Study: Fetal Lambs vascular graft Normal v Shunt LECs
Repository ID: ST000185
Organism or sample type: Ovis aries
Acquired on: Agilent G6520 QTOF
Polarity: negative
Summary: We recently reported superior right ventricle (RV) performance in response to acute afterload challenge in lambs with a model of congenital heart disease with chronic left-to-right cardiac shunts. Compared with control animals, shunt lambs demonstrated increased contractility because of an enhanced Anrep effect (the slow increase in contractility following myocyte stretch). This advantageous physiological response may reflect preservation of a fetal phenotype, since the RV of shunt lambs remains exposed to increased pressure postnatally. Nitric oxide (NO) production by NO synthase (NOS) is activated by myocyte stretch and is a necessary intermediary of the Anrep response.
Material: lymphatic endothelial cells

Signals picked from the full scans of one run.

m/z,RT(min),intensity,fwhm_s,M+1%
866.003,6.70,2.2e3,42,-
243.958,6.70,2.0e3,10,-
290.848,6.70,1.8e3,14,-
419.823,6.70,1.5e3,10,-
242.968,6.72,2.3e3,30,-
192.992,6.72,1.4e3,9,-
260.978,6.72,1.3e3,9,-
821.409,6.73,2.5e3,6,-
414.809,6.73,2.3e3,55,-
494.811,6.73,1.8e3,38,-
390.707,6.73,1.7e3,7,-
205.016,6.73,1.7e3,33,-
788.446,6.73,1.5e3,6,-
1067.562,6.73,1.4e3,6,-
390.824,6.73,1.4e3,8,-
944.313,6.75,2.0e3,85,-
733.490,6.75,1.5e3,14,-
134.876,6.75,1.3e3,35,-
651.523,6.77,3.1e3,83,47
1173.164,6.77,2.2e3,25,-
274.792,6.78,3.1e3,212,-
325.183,6.78,1.8e3,9,-
1033.250,6.78,1.4e3,13,-
1086.879,6.78,1.4e3,18,-
885.353,6.80,3.0e3,11,-
978.978,6.80,1.8e3,214,-
857.376,6.80,1.7e3,25,-
434.857,6.80,1.5e3,19,-
1113.240,6.82,1.7e3,11,-
994.031,6.82,1.4e3,95,-
217.002,6.83,1.7e3,28,-
319.230,6.83,1.5e3,26,-
1107.535,6.85,1.5e3,33,-
244.969,6.85,1.3e3,6,-
252.902,6.87,2.5e3,73,-
589.570,6.87,2.1e3,119,-
672.517,6.88,1.3e3,38,-
146.066,6.90,2.6e3,28,-
739.459,6.90,2.5e3,82,-
590.569,6.90,2.2e3,119,-
1177.164,6.90,1.8e3,15,-
148.981,6.90,1.4e3,71,-
192.066,6.92,3.3e3,82,-
885.355,6.92,3.1e3,37,-
799.419,6.92,1.6e3,51,-
649.617,6.93,2.3e3,57,-
879.366,6.93,2.1e3,9,-
820.427,6.97,1.4e3,10,-
997.013,6.98,2.4e3,148,-
291.200,6.98,2.0e3,191,-
887.433,6.98,1.6e3,8,-
964.321,6.98,1.4e3,37,-
182.045,6.98,1.4e3,21,-
1119.209,7.00,2.4e3,40,-
276.948,7.00,1.8e3,201,-
187.004,7.00,1.8e3,16,-
1177.149,7.00,1.7e3,10,-
355.841,7.00,1.5e3,117,-
210.957,7.00,1.4e3,40,-
998.278,7.02,3.8e3,26,-
157.124,7.02,2.0e3,131,-
1141.195,7.02,1.4e3,20,-
280.235,7.02,1.3e3,28,-
675.510,7.03,2.7e3,67,-
244.965,7.03,1.3e3,23,-
1145.503,7.05,1.4e3,44,-
1106.865,7.07,1.6e3,29,-
788.445,7.08,1.7e3,5,-
187.008,7.10,1.7e3,27,-
415.799,7.10,1.5e3,115,-
1112.225,7.10,1.4e3,78,-
1017.983,7.12,1.7e3,93,-
283.264,7.13,3.8e3,144,-
1031.978,7.13,2.8e3,155,-
1176.161,7.13,2.3e3,75,-
848.392,7.13,1.8e3,56,-
821.413,7.15,2.5e3,7,-
733.472,7.15,2.1e3,73,-
828.395,7.15,1.7e3,59,-
1066.225,7.15,1.7e3,55,-
592.565,7.15,1.4e3,43,-
1127.517,7.15,1.3e3,17,-
388.827,7.17,1.5e3,29,-
531.713,7.17,1.3e3,114,-
652.522,7.18,1.7e3,61,48
416.804,7.18,1.6e3,27,-
1054.255,7.18,1.5e3,41,-
1186.147,7.18,1.4e3,137,-
1032.982,7.18,1.3e3,84,-
967.817,7.20,1.7e3,82,80
849.396,7.20,1.4e3,12,-
879.454,7.22,1.9e3,15,-
967.304,7.23,3.8e3,210,-
1119.194,7.23,2.4e3,22,-
788.440,7.23,1.8e3,11,-
1177.165,7.23,1.8e3,22,-
278.945,7.23,1.8e3,172,-
390.713,7.23,1.8e3,31,-
879.363,7.25,2.2e3,9,-
909.346,7.27,3.0e3,44,-
885.447,7.27,2.7e3,37,-
882.996,7.27,2.3e3,212,-
137.038,7.27,2.1e3,62,-
968.999,7.27,2.0e3,104,-
866.993,7.27,1.5e3,56,-
1172.171,7.27,1.5e3,47,-
474.832,7.27,1.4e3,51,-
1016.986,7.28,3.8e3,134,-
1033.245,7.28,1.6e3,82,-
143.108,7.30,1.5e3,160,-
906.504,7.32,1.6e3,45,-
820.416,7.32,1.5e3,12,-
120.039,7.33,2.3e3,210,-
201.113,7.33,1.6e3,100,-
984.994,7.35,2.3e3,209,-
707.577,7.35,1.5e3,71,-
188.912,7.35,1.4e3,117,-
256.898,7.37,2.3e3,102,-
857.378,7.37,1.6e3,30,-
887.444,7.40,1.5e3,27,-
1025.268,7.42,1.7e3,63,-
210.959,7.42,1.3e3,15,-
305.218,7.43,2.3e3,102,-
390.712,7.43,1.4e3,10,-
319.232,7.45,2.0e3,115,-
1113.229,7.45,2.0e3,49,-
182.046,7.45,1.3e3,22,-
325.185,7.47,2.3e3,61,-
1061.236,7.47,2.2e3,93,-
121.044,7.50,3.3e3,69,-
1008.012,7.50,1.8e3,213,-
1106.866,7.50,1.4e3,43,-
1126.852,7.52,1.4e3,34,-
592.565,7.53,1.5e3,52,-
1145.511,7.57,1.4e3,10,-
148.984,7.57,1.3e3,14,-
1087.545,7.58,1.6e3,60,-
1172.173,7.58,1.6e3,17,-
996.277,7.60,2.0e3,9,-
1113.239,7.63,1.6e3,10,-
144.066,7.63,1.4e3,58,-
311.169,7.65,2.3e3,121,-
879.419,7.65,1.9e3,11,-
589.672,7.65,1.3e3,9,-
280.239,7.67,1.4e3,15,-
282.252,7.68,2.3e3,153,-
390.827,7.68,1.5e3,53,-
821.412,7.70,2.9e3,62,-
1175.168,7.70,2.3e3,13,-
1113.227,7.70,2.0e3,5,-
1105.541,7.70,1.5e3,78,-
1119.214,7.72,2.0e3,14,-
325.183,7.72,2.0e3,6,-
1036.045,7.72,1.5e3,102,-
964.313,7.72,1.4e3,14,-
254.900,7.73,3.2e3,209,-
1066.894,7.75,1.4e3,29,-
866.993,7.75,1.4e3,15,-
788.430,7.78,1.7e3,39,-
964.325,7.78,1.4e3,29,-
879.421,7.82,1.9e3,9,-
937.326,7.82,1.4e3,17,-
378.891,7.82,1.3e3,18,-
885.354,7.83,3.6e3,66,-
218.924,7.83,1.6e3,104,-
388.827,7.85,1.4e3,64,-
1054.264,7.85,1.4e3,10,-
820.406,7.85,1.3e3,10,-
325.185,7.90,2.1e3,79,-
651.619,7.92,1.7e3,89,-
1145.501,7.92,1.4e3,43,-
252.902,7.93,2.3e3,144,-
879.361,7.93,2.1e3,10,-
1106.859,7.95,1.3e3,7,-
675.516,7.97,2.5e3,19,-
1113.239,7.97,1.9e3,21,-
496.813,7.97,1.6e3,33,-
649.616,7.98,2.1e3,38,-
848.393,7.98,1.8e3,29,-
966.815,7.98,1.5e3,10,-
945.315,7.98,1.3e3,36,-
887.440,8.00,1.6e3,32,-
1066.224,8.00,1.4e3,51,-
707.577,8.02,1.8e3,36,-
879.413,8.03,1.8e3,7,-
1003.275,8.05,1.9e3,113,-
1082.279,8.05,1.4e3,7,-
1141.201,8.05,1.4e3,27,-
1105.535,8.05,1.4e3,29,-
996.289,8.07,2.3e3,96,-
1025.273,8.08,1.8e3,54,-
589.668,8.08,1.6e3,97,-
390.708,8.08,1.5e3,18,-
645.532,8.08,1.5e3,99,-
883.448,8.10,3.8e3,114,-
1176.156,8.10,2.3e3,19,-
332.750,8.12,2.3e3,211,-
216.925,8.12,1.7e3,173,-
591.667,8.12,1.7e3,116,-
174.828,8.13,4.9e3,193,-
